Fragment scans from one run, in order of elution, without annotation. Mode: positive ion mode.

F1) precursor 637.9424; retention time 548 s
81.033 / 54 | 87.046 / 999 | 88.048 / 68 | 115.078 / 65 | 117.093 / 95 | 145.089 / 50 | 175.138 / 91 | 200.127 / 46 | 203.133 / 264 | 261.176 / 104 |
309.291 / 55 | 341.202 / 62 | 359.215 / 67 | 417.253 / 92 | 475.292 / 71 | 515.325 / 47 | 531.326 / 45 | 533.346 / 42 | 588.404 / 34 | 617.421 / 333 |
617.920 / 220 | 635.158 / 105

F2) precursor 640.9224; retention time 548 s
81.032 / 9 | 87.046 / 165 | 89.062 / 11 | 117.092 / 13 | 145.089 / 11 | 203.132 / 26 | 204.136 / 9 | 229.147 / 9 | 261.173 / 15 | 319.220 / 9 |
341.197 / 12 | 359.210 / 18 | 399.242 / 12 | 417.253 / 18 | 475.300 / 20 | 591.384 / 11 | 617.419 / 92 | 617.922 / 62 | 618.416 / 30 | 618.915 / 13 |
639.421 / 16 | 640.923 / 999

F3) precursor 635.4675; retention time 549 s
81.033 / 78 | 87.046 / 999 | 88.050 / 72 | 99.082 / 36 | 117.095 / 84 | 145.088 / 102 | 200.131 / 111 | 203.131 / 190 | 261.176 / 60 | 319.218 / 39 |
341.203 / 84 | 359.209 / 42 | 417.253 / 78 | 457.289 / 36 | 533.344 / 36 | 617.407 / 62 | 617.925 / 54 | 632.421 / 82 | 633.161 / 154 | 633.433 / 66

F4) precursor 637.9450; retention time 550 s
87.046 / 999 | 115.080 / 60 | 117.094 / 104 | 145.088 / 73 | 157.125 / 46 | 203.131 / 93 | 226.955 / 44 | 233.183 / 55 | 255.161 / 47 | 261.172 / 62 |
341.205 / 68 | 417.252 / 71 | 457.285 / 63 | 475.298 / 83 | 533.339 / 62 | 573.369 / 45 | 588.390 / 63 | 591.386 / 44 | 617.418 / 367 | 617.921 / 218 |
618.420 / 105 | 635.152 / 86

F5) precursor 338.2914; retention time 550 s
134.099 / 291 | 267.201 / 73 | 298.316 / 59 | 299.320 / 46 | 338.292 / 999

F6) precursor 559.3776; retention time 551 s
157.129 / 30 | 240.922 / 35 | 322.874 / 26 | 515.333 / 32 | 536.375 / 82 | 536.879 / 44 | 557.415 / 70 | 559.381 / 999

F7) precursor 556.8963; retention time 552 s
90.976 / 204 | 157.126 / 411 | 216.931 / 247 | 223.066 / 260 | 226.958 / 400 | 308.908 / 226 | 536.377 / 462 | 553.369 / 424 | 553.859 / 999 | 554.338 / 370 |
554.375 / 510 | 554.861 / 274 | 554.904 / 228

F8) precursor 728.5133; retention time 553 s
87.049 / 12 | 117.092 / 71 | 157.129 / 16 | 175.137 / 40 | 186.128 / 19 | 233.180 / 16 | 331.215 / 13 | 389.257 / 17 | 447.302 / 19 | 505.344 / 29 |
506.339 / 11 | 563.391 / 11 | 679.470 / 13 | 724.825 / 45 | 725.165 / 91 | 725.498 / 53 | 725.834 / 46 | 726.167 / 25 | 726.500 / 18 | 726.846 / 12 |
728.513 / 999

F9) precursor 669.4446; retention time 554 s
87.046 / 133 | 88.049 / 10 | 145.088 / 7 | 200.129 / 8 | 203.133 / 30 | 204.138 / 7 | 341.200 / 12 | 417.258 / 11 | 457.288 / 8 | 475.301 / 8 |
515.329 / 7 | 533.339 / 9 | 592.389 / 7 | 599.434 / 7 | 600.448 / 7 | 617.414 / 7 | 646.446 / 52 | 646.944 / 44 | 647.443 / 24 | 647.941 / 7 |
649.428 / 7 | 669.446 / 999

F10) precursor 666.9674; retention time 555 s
81.033 / 64 | 87.046 / 999 | 88.048 / 61 | 117.095 / 153 | 145.089 / 129 | 157.127 / 67 | 203.133 / 319 | 233.179 / 62 | 261.176 / 190 | 311.301 / 50 |
319.219 / 56 | 341.202 / 61 | 399.241 / 68 | 417.251 / 86 | 475.297 / 67 | 533.343 / 57 | 617.934 / 71 | 646.441 / 400 | 646.943 / 298 | 647.451 / 154 |
664.461 / 72 | 665.460 / 53

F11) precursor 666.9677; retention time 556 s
81.032 / 49 | 87.045 / 999 | 88.049 / 117 | 117.095 / 96 | 145.088 / 88 | 203.133 / 256 | 226.956 / 111 | 261.181 / 66 | 311.296 / 41 | 341.198 / 117 |
359.209 / 42 | 399.242 / 73 | 417.256 / 121 | 418.259 / 53 | 475.301 / 52 | 533.337 / 65 | 591.378 / 69 | 646.395 / 57 | 646.439 / 410 | 646.937 / 240 |
647.444 / 105 | 649.430 / 64

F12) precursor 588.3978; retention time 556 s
87.046 / 16 | 157.127 / 62 | 184.892 / 14 | 226.955 / 26 | 429.294 / 14 | 565.398 / 50 | 565.900 / 48 | 566.397 / 42 | 588.396 / 999

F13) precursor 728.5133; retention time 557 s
87.046 / 48 | 117.094 / 40 | 158.969 / 23 | 175.138 / 53 | 233.181 / 30 | 320.878 / 27 | 331.213 / 40 | 389.257 / 41 | 447.292 / 38 | 505.343 / 34 |
709.510 / 27 | 724.831 / 95 | 725.164 / 228 | 725.499 / 235 | 725.839 / 116 | 726.173 / 55 | 726.496 / 38 | 727.005 / 41 | 728.512 / 999

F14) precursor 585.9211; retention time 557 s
115.079 / 213 | 157.126 / 871 | 216.929 / 251 | 371.252 / 226 | 429.287 / 218 | 519.268 / 196 | 565.394 / 748 | 565.896 / 316 | 567.381 / 191 | 582.382 / 532 |
582.879 / 997 | 583.380 / 999 | 583.882 / 296

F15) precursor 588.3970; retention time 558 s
99.084 / 21 | 157.115 / 25 | 216.932 / 24 | 353.238 / 29 | 565.389 / 69 | 565.893 / 48 | 585.409 / 21 | 588.400 / 999

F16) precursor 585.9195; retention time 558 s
157.126 / 450 | 226.959 / 152 | 565.395 / 399 | 565.889 / 281 | 582.380 / 272 | 582.880 / 999 | 583.383 / 587

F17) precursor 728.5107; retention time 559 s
87.045 / 93 | 117.091 / 49 | 175.136 / 66 | 448.302 / 53 | 698.454 / 61 | 698.978 / 57 | 710.150 / 64 | 724.831 / 236 | 725.166 / 617 | 725.502 / 530 |
725.837 / 276 | 726.172 / 118 | 726.496 / 118 | 726.984 / 61 | 728.512 / 999

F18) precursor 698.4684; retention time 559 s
81.033 / 15 | 87.046 / 160 | 88.051 / 15 | 145.089 / 10 | 158.969 / 14 | 200.128 / 12 | 203.132 / 27 | 226.958 / 11 | 255.162 / 9 | 261.174 / 13 |
341.198 / 21 | 359.218 / 10 | 646.973 / 12 | 650.449 / 10 | 669.445 / 15 | 675.468 / 23 | 675.961 / 21 | 676.461 / 19 | 698.468 / 999

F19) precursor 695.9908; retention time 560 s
87.046 / 999 | 118.098 / 108 | 145.092 / 87 | 158.969 / 129 | 175.139 / 95 | 200.128 / 163 | 203.134 / 365 | 216.928 / 72 | 218.925 / 70 | 226.956 / 110 |
233.182 / 176 | 261.176 / 119 | 262.180 / 65 | 319.221 / 116 | 359.209 / 73 | 417.258 / 87 | 475.296 / 74 | 573.374 / 64 | 675.460 / 263 | 675.967 / 175 |
676.457 / 90 | 693.460 / 62

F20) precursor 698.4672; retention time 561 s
81.033 / 11 | 87.046 / 126 | 88.049 / 9 | 145.089 / 14 | 200.127 / 19 | 203.133 / 37 | 204.140 / 6 | 226.957 / 10 | 261.174 / 12 | 319.219 / 9 |
341.204 / 12 | 359.212 / 5 | 417.252 / 10 | 475.298 / 12 | 533.341 / 13 | 591.381 / 12 | 649.433 / 9 | 675.464 / 45 | 675.965 / 29 | 676.462 / 12 |
676.977 / 6 | 698.468 / 999

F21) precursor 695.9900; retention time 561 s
87.046 / 999 | 88.049 / 43 | 99.084 / 54 | 117.092 / 66 | 145.090 / 61 | 175.140 / 55 | 200.128 / 62 | 203.134 / 295 | 216.928 / 43 | 226.955 / 62 |
233.180 / 46 | 261.177 / 115 | 319.222 / 35 | 341.204 / 78 | 417.259 / 46 | 475.302 / 56 | 533.337 / 67 | 649.424 / 32 | 675.464 / 196 | 675.968 / 147 |
676.460 / 46 | 693.470 / 31

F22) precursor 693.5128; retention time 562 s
87.046 / 999 | 88.051 / 58 | 117.096 / 141 | 145.091 / 53 | 157.128 / 71 | 175.137 / 49 | 200.126 / 66 | 203.133 / 248 | 216.930 / 47 | 226.957 / 75 |
261.177 / 85 | 319.221 / 51 | 341.204 / 87 | 399.245 / 55 | 417.255 / 95 | 475.296 / 86 | 533.338 / 67 | 675.465 / 144 | 675.977 / 89 | 690.453 / 66 |
690.537 / 52 | 691.471 / 122

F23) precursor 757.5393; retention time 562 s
87.045 / 15 | 99.083 / 15 | 115.076 / 12 | 117.094 / 66 | 157.106 / 14 | 175.140 / 52 | 186.129 / 36 | 226.961 / 29 | 233.180 / 32 | 291.225 / 16 |
313.205 / 14 | 389.260 / 22 | 506.351 / 11 | 563.386 / 11 | 621.436 / 15 | 737.511 / 12 | 757.536 / 999

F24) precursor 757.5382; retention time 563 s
117.093 / 72 | 118.096 / 11 | 157.112 / 12 | 157.124 / 14 | 175.137 / 47 | 186.129 / 42 | 216.928 / 18 | 226.956 / 11 | 233.183 / 47 | 313.205 / 15 |
331.220 / 11 | 389.259 / 22 | 390.263 / 10 | 447.297 / 17 | 448.309 / 11 | 505.350 / 17 | 563.395 / 13 | 621.428 / 27 | 737.520 / 14 | 757.536 / 999

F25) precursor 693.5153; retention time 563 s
81.033 / 57 | 87.047 / 999 | 117.095 / 110 | 145.092 / 92 | 175.140 / 109 | 200.129 / 129 | 203.134 / 354 | 216.925 / 109 | 226.956 / 126 | 233.183 / 64 |
261.181 / 123 | 319.212 / 60 | 341.201 / 81 | 417.256 / 176 | 475.300 / 104 | 533.336 / 55 | 591.401 / 72 | 649.425 / 68 | 675.470 / 147 | 675.949 / 55 |
690.460 / 129 | 691.469 / 360

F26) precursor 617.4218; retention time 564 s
87.047 / 18 | 99.084 / 39 | 115.077 / 33 | 157.127 / 47 | 158.131 / 17 | 158.968 / 21 | 215.167 / 16 | 295.199 / 16 | 393.980 / 18 | 429.295 / 17 |
456.004 / 16 | 476.011 / 24 | 477.998 / 33 | 540.021 / 52 | 558.030 / 41 | 594.421 / 107 | 594.921 / 40 | 595.411 / 22 | 596.896 / 17 | 615.494 / 19 |
615.601 / 27 | 617.423 / 999

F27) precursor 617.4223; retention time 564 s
115.077 / 14 | 157.128 / 84 | 218.928 / 16 | 240.924 / 16 | 295.194 / 19 | 351.972 / 15 | 353.242 / 20 | 371.254 / 20 | 393.987 / 24 | 413.994 / 12 |
415.990 / 13 | 455.992 / 13 | 477.998 / 40 | 536.382 / 13 | 540.023 / 73 | 558.027 / 30 | 594.417 / 47 | 594.916 / 35 | 595.929 / 13 | 615.458 / 24 |
615.597 / 15 | 617.421 / 999

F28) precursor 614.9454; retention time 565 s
87.046 / 166 | 99.080 / 135 | 115.079 / 132 | 157.126 / 758 | 158.972 / 153 | 216.929 / 205 | 226.960 / 166 | 353.236 / 132 | 429.289 / 286 | 444.794 / 137 |
565.896 / 146 | 594.416 / 473 | 594.921 / 328 | 595.411 / 188 | 611.404 / 858 | 611.902 / 999 | 612.407 / 260 | 612.919 / 353

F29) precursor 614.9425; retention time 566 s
99.084 / 369 | 157.129 / 561 | 158.137 / 213 | 175.139 / 158 | 216.930 / 166 | 226.957 / 271 | 284.824 / 186 | 362.834 / 145 | 402.832 / 177 | 429.289 / 135 |
594.418 / 225 | 594.920 / 223 | 611.404 / 792 | 611.905 / 999 | 612.414 / 570 | 612.916 / 179 | 613.442 / 193

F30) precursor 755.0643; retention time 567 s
87.047 / 544 | 117.094 / 999 | 186.132 / 369 | 226.959 / 720 | 233.185 / 385 | 389.261 / 373 | 505.334 / 356 | 563.384 / 352 | 727.494 / 323 | 751.522 / 393

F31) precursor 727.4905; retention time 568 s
81.034 / 13 | 87.046 / 132 | 117.094 / 9 | 145.091 / 13 | 200.130 / 20 | 203.135 / 46 | 229.148 / 8 | 261.178 / 16 | 319.218 / 9 | 341.206 / 12 |
417.255 / 14 | 457.291 / 10 | 533.343 / 9 | 704.489 / 37 | 704.987 / 19 | 705.494 / 14 | 707.474 / 12 | 724.838 / 34 | 725.163 / 38 | 725.507 / 38 |
725.845 / 14 | 727.491 / 999

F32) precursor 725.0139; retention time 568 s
87.047 / 999 | 88.051 / 77 | 117.096 / 120 | 145.090 / 110 | 175.138 / 60 | 200.127 / 94 | 203.134 / 297 | 216.927 / 52 | 233.182 / 46 | 258.172 / 40 |
261.178 / 135 | 319.222 / 80 | 341.203 / 82 | 359.213 / 65 | 371.257 / 39 | 417.259 / 106 | 475.301 / 56 | 533.337 / 55 | 704.489 / 241 | 704.989 / 191 |
705.500 / 56 | 707.480 / 52

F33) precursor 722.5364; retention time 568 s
81.034 / 107 | 87.046 / 999 | 88.052 / 62 | 117.094 / 98 | 145.090 / 100 | 175.138 / 77 | 200.127 / 66 | 203.133 / 259 | 226.956 / 57 | 229.150 / 56 |
233.180 / 92 | 258.171 / 60 | 261.177 / 76 | 319.219 / 60 | 341.200 / 68 | 359.209 / 55 | 417.256 / 102 | 475.296 / 61 | 515.328 / 51 | 649.433 / 55 |
704.493 / 114 | 707.464 / 42

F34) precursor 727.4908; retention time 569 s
87.047 / 158 | 145.092 / 13 | 200.128 / 27 | 203.134 / 36 | 226.957 / 8 | 261.181 / 14 | 341.209 / 9 | 359.213 / 10 | 417.259 / 16 | 475.299 / 15 |
515.336 / 9 | 591.387 / 10 | 704.495 / 38 | 704.989 / 29 | 705.488 / 12 | 705.997 / 8 | 707.476 / 9 | 724.837 / 34 | 725.171 / 30 | 725.504 / 28 |
725.834 / 12 | 727.491 / 999

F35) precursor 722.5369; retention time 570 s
87.047 / 999 | 90.979 / 51 | 99.084 / 59 | 117.094 / 123 | 145.092 / 70 | 175.139 / 111 | 200.126 / 70 | 203.133 / 252 | 216.932 / 74 | 226.953 / 72 |
229.150 / 78 | 233.182 / 89 | 261.179 / 65 | 319.222 / 70 | 341.204 / 73 | 399.246 / 50 | 417.253 / 90 | 475.295 / 83 | 476.303 / 47 | 533.346 / 80 |
704.487 / 123 | 704.982 / 56

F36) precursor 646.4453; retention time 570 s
157.127 / 121 | 158.968 / 20 | 215.172 / 20 | 216.930 / 21 | 218.928 / 19 | 226.958 / 21 | 353.247 / 21 | 429.297 / 22 | 466.727 / 17 | 623.439 / 79 |
623.943 / 60 | 642.942 / 18 | 644.441 / 20 | 646.444 / 999

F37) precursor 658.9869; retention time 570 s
90.980 / 395 | 157.130 / 601 | 158.969 / 554 | 216.929 / 405 | 218.927 / 270 | 226.957 / 999 | 252.883 / 388 | 320.881 / 280

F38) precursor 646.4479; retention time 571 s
81.034 / 22 | 87.047 / 17 | 99.082 / 17 | 115.079 / 17 | 157.128 / 93 | 158.968 / 24 | 177.123 / 13 | 226.959 / 21 | 295.194 / 14 | 330.895 / 14 |
623.450 / 70 | 623.942 / 56 | 624.456 / 14 | 643.440 / 14 | 646.446 / 999

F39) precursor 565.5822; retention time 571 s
90.980 / 41 | 158.969 / 279 | 226.959 / 361 | 281.305 / 162 | 282.289 / 999 | 283.290 / 179 | 299.315 / 228 | 300.319 / 68 | 309.336 / 253 | 310.322 / 736 |
311.321 / 240 | 312.322 / 46 | 327.346 / 214 | 562.344 / 101 | 563.324 / 48 | 563.393 / 41 | 565.584 / 107

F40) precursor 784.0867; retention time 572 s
87.046 / 311 | 99.084 / 363 | 115.078 / 238 | 117.094 / 999 | 157.128 / 160 | 175.139 / 512 | 186.130 / 508 | 215.153 / 251 | 216.929 / 294 | 233.182 / 301 |
291.227 / 226 | 313.211 / 199 | 331.217 / 249 | 371.257 / 160 | 447.306 / 269 | 505.352 / 385 | 563.395 / 238 | 621.438 / 215 | 679.482 / 270 | 780.528 / 164 |
782.524 / 182 | 784.077 / 160

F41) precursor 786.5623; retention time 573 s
87.047 / 41 | 117.094 / 65 | 157.108 / 15 | 175.137 / 38 | 186.128 / 30 | 215.150 / 17 | 233.184 / 19 | 291.224 / 18 | 313.211 / 16 | 331.221 / 19 |
389.260 / 45 | 429.296 / 14 | 447.301 / 15 | 505.355 / 28 | 506.350 / 15 | 563.380 / 18 | 621.435 / 18 | 679.481 / 21 | 756.513 / 32 | 757.022 / 14 |
783.204 / 15 | 786.564 / 999

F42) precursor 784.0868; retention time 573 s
87.047 / 277 | 99.083 / 262 | 115.079 / 214 | 117.095 / 999 | 157.109 / 243 | 157.128 / 212 | 175.139 / 466 | 186.131 / 449 | 215.152 / 420 | 226.961 / 323 |
233.183 / 353 | 255.169 / 149 | 291.227 / 254 | 352.825 / 185 | 389.261 / 336 | 447.302 / 390 | 505.345 / 306 | 563.394 / 434 | 621.435 / 220 | 680.479 / 258 |
737.526 / 201 | 738.516 / 206

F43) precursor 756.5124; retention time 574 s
87.046 / 194 | 88.051 / 13 | 117.092 / 10 | 145.090 / 19 | 200.127 / 23 | 203.133 / 48 | 216.927 / 13 | 226.956 / 15 | 229.147 / 12 | 233.187 / 13 |
261.175 / 23 | 319.220 / 15 | 341.201 / 12 | 417.252 / 16 | 475.295 / 11 | 533.345 / 9 | 591.389 / 14 | 649.438 / 11 | 727.492 / 15 | 733.509 / 28 |
734.006 / 22 | 756.511 / 999

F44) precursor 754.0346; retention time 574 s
87.046 / 999 | 88.052 / 95 | 117.093 / 92 | 145.091 / 107 | 200.130 / 119 | 203.133 / 365 | 204.138 / 84 | 226.956 / 81 | 233.184 / 53 | 261.175 / 112 |
319.219 / 53 | 341.198 / 57 | 359.211 / 63 | 417.257 / 81 | 457.289 / 83 | 475.294 / 72 | 649.429 / 66 | 733.506 / 162 | 734.008 / 130 | 734.517 / 52 |
751.540 / 54 | 754.044 / 83

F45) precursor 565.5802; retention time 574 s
90.979 / 107 | 158.968 / 191 | 184.889 / 39 | 226.958 / 154 | 281.302 / 172 | 282.286 / 949 | 283.288 / 156 | 284.292 / 25 | 299.314 / 255 | 300.319 / 83 |
309.340 / 139 | 310.318 / 999 | 311.322 / 248 | 327.344 / 257 | 328.348 / 68 | 562.340 / 101 | 563.346 / 29 | 563.385 / 45 | 565.583 / 103

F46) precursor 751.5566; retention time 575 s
87.046 / 999 | 88.051 / 57 | 117.093 / 83 | 145.090 / 100 | 157.128 / 58 | 175.137 / 61 | 200.128 / 99 | 203.135 / 225 | 226.960 / 66 | 229.147 / 78 |
233.180 / 70 | 261.177 / 123 | 319.220 / 62 | 341.200 / 48 | 399.241 / 51 | 417.258 / 112 | 475.303 / 56 | 591.384 / 67 | 733.509 / 67 | 734.007 / 54 |
748.505 / 49 | 749.515 / 47

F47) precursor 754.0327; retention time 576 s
81.033 / 76 | 87.046 / 999 | 88.048 / 96 | 117.092 / 95 | 145.089 / 115 | 175.138 / 67 | 200.127 / 112 | 203.133 / 287 | 204.134 / 56 | 216.928 / 62 |
229.147 / 72 | 258.170 / 73 | 261.175 / 79 | 341.201 / 119 | 399.244 / 50 | 417.260 / 54 | 475.300 / 85 | 707.464 / 53 | 733.512 / 139 | 734.010 / 111 |
734.512 / 61 | 751.510 / 50

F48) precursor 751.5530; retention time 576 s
81.033 / 61 | 87.046 / 999 | 99.085 / 54 | 117.094 / 87 | 145.090 / 136 | 175.134 / 38 | 200.126 / 130 | 203.131 / 308 | 226.955 / 79 | 229.150 / 62 |
233.182 / 66 | 261.177 / 160 | 341.202 / 58 | 399.247 / 53 | 417.255 / 70 | 475.303 / 64 | 533.343 / 77 | 591.392 / 48 | 649.424 / 47 | 733.500 / 79 |
734.021 / 43 | 748.502 / 79

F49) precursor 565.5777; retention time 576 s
90.979 / 53 | 158.968 / 129 | 226.958 / 186 | 281.303 / 167 | 282.287 / 967 | 283.288 / 160 | 299.313 / 235 | 300.319 / 87 | 309.333 / 160 | 310.318 / 999 |
311.321 / 214 | 327.344 / 266 | 328.345 / 70 | 562.342 / 82 | 562.387 / 40 | 563.344 / 40 | 563.382 / 63 | 565.584 / 89

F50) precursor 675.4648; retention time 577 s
87.046 / 28 | 99.083 / 31 | 115.076 / 23 | 157.126 / 112 | 158.964 / 26 | 215.167 / 27 | 216.927 / 42 | 226.958 / 25 | 235.168 / 27 | 362.838 / 23 |
652.464 / 46 | 652.970 / 76 | 653.456 / 45 | 673.459 / 47 | 673.526 / 35 | 675.464 / 999

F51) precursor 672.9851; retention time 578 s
90.977 / 103 | 117.093 / 181 | 157.126 / 900 | 175.138 / 175 | 226.962 / 113 | 362.836 / 105 | 371.248 / 120 | 646.442 / 129 | 652.465 / 148 | 652.969 / 235 |
669.446 / 999 | 669.826 / 116 | 669.944 / 927 | 670.451 / 560 | 670.953 / 334 | 671.131 / 251 | 671.462 / 213

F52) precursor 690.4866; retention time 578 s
87.046 / 52 | 157.127 / 57 | 158.968 / 71 | 216.928 / 75 | 226.956 / 73 | 690.486 / 999

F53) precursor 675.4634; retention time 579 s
87.044 / 15 | 90.978 / 15 | 99.082 / 28 | 157.127 / 91 | 215.166 / 24 | 313.202 / 12 | 353.241 / 15 | 429.294 / 12 | 652.463 / 61 | 652.955 / 43 |
653.477 / 12 | 653.964 / 16 | 673.470 / 19 | 675.463 / 999

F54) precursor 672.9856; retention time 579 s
87.046 / 131 | 117.096 / 96 | 157.127 / 679 | 158.130 / 124 | 158.969 / 179 | 206.146 / 96 | 215.170 / 294 | 216.926 / 99 | 235.167 / 106 | 420.832 / 94 |
429.292 / 144 | 646.944 / 128 | 652.454 / 228 | 652.960 / 187 | 669.450 / 704 | 669.946 / 999 | 670.450 / 500 | 670.794 / 221 | 670.936 / 95 | 671.133 / 110 |
671.430 / 106 | 671.475 / 148

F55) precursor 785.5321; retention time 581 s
81.034 / 14 | 87.047 / 182 | 88.049 / 12 | 200.127 / 18 | 203.134 / 65 | 216.929 / 12 | 226.960 / 12 | 233.180 / 12 | 261.174 / 23 | 399.242 / 11 |
417.250 / 13 | 457.282 / 16 | 631.415 / 12 | 649.438 / 12 | 756.501 / 22 | 762.534 / 19 | 763.029 / 14 | 782.879 / 13 | 783.069 / 14 | 783.210 / 13 |
783.550 / 14 | 785.531 / 999

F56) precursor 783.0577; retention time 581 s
87.046 / 999 | 117.094 / 146 | 145.088 / 102 | 157.127 / 125 | 175.137 / 153 | 200.126 / 185 | 203.132 / 376 | 216.926 / 110 | 226.957 / 130 | 229.148 / 122 |
233.181 / 70 | 258.173 / 121 | 261.174 / 91 | 319.219 / 78 | 359.217 / 73 | 417.255 / 128 | 591.381 / 65 | 763.028 / 61 | 765.513 / 88 | 779.531 / 71 |
781.235 / 79 | 783.050 / 125

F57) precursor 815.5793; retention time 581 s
87.048 / 21 | 117.094 / 54 | 157.110 / 31 | 175.138 / 49 | 186.130 / 53 | 215.153 / 16 | 216.927 / 20 | 233.181 / 24 | 244.170 / 32 | 291.222 / 16 |
313.209 / 22 | 389.258 / 31 | 447.302 / 45 | 505.347 / 39 | 563.383 / 17 | 621.442 / 23 | 679.478 / 30 | 737.524 / 29 | 785.534 / 130 | 786.031 / 70 |
795.579 / 16 | 815.581 / 999

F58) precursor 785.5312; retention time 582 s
81.033 / 14 | 87.046 / 197 | 88.049 / 11 | 117.094 / 14 | 145.089 / 37 | 200.127 / 39 | 203.132 / 50 | 229.147 / 20 | 261.179 / 19 | 319.218 / 18 |
341.201 / 18 | 359.210 / 11 | 417.253 / 20 | 475.298 / 20 | 649.425 / 11 | 707.466 / 13 | 762.535 / 22 | 763.043 / 11 | 782.207 / 11 | 783.208 / 25 |
783.550 / 17 | 785.533 / 999

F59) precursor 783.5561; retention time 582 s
87.046 / 999 | 88.050 / 51 | 117.094 / 121 | 145.089 / 114 | 175.138 / 108 | 200.127 / 96 | 203.133 / 336 | 204.137 / 66 | 226.958 / 61 | 233.181 / 89 |
261.179 / 133 | 319.218 / 77 | 341.203 / 66 | 359.210 / 57 | 417.253 / 95 | 475.299 / 60 | 533.344 / 62 | 762.534 / 90 | 763.028 / 87 | 765.511 / 59 |
781.204 / 108 | 783.552 / 50

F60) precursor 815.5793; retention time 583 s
87.044 / 22 | 99.083 / 22 | 117.093 / 47 | 157.107 / 17 | 157.124 / 24 | 175.138 / 62 | 186.130 / 44 | 215.151 / 17 | 226.958 / 34 | 233.180 / 24 |
389.262 / 28 | 447.301 / 31 | 505.347 / 49 | 563.392 / 32 | 621.436 / 24 | 679.477 / 33 | 785.531 / 60 | 786.033 / 70 | 786.542 / 39 | 787.022 / 15 |
795.552 / 26 | 815.581 / 999

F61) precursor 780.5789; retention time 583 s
87.046 / 999 | 117.094 / 107 | 145.091 / 109 | 175.139 / 83 | 200.127 / 113 | 203.133 / 285 | 223.071 / 100 | 229.147 / 74 | 233.181 / 75 | 261.177 / 187 |
299.070 / 173 | 319.223 / 92 | 355.079 / 214 | 356.078 / 128 | 357.078 / 152 | 359.036 / 78 | 360.034 / 87 | 372.108 / 86 | 429.107 / 63 | 533.338 / 89 |
762.521 / 70 | 765.510 / 75

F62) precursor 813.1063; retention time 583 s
87.046 / 399 | 115.077 / 388 | 117.094 / 999 | 157.108 / 934 | 175.138 / 992 | 176.140 / 316 | 215.149 / 363 | 216.925 / 385 | 226.955 / 359 | 233.178 / 690 |
291.222 / 305 | 331.219 / 345 | 389.258 / 593 | 447.305 / 500 | 505.351 / 855 | 506.342 / 420 | 563.399 / 564 | 621.426 / 435 | 679.478 / 528 | 727.989 / 331 |
737.517 / 586 | 785.524 / 586

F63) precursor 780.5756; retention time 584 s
87.046 / 999 | 99.084 / 74 | 115.077 / 77 | 117.093 / 146 | 145.090 / 124 | 200.129 / 165 | 203.134 / 372 | 204.136 / 70 | 229.148 / 79 | 261.176 / 204 |
341.202 / 76 | 355.080 / 135 | 356.079 / 77 | 359.214 / 68 | 417.252 / 150 | 475.298 / 81 | 533.346 / 78 | 591.387 / 70 | 649.426 / 106 | 762.537 / 91 |
763.038 / 79 | 765.522 / 88

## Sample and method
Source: Mus musculus
Acquired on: maXis
Preparation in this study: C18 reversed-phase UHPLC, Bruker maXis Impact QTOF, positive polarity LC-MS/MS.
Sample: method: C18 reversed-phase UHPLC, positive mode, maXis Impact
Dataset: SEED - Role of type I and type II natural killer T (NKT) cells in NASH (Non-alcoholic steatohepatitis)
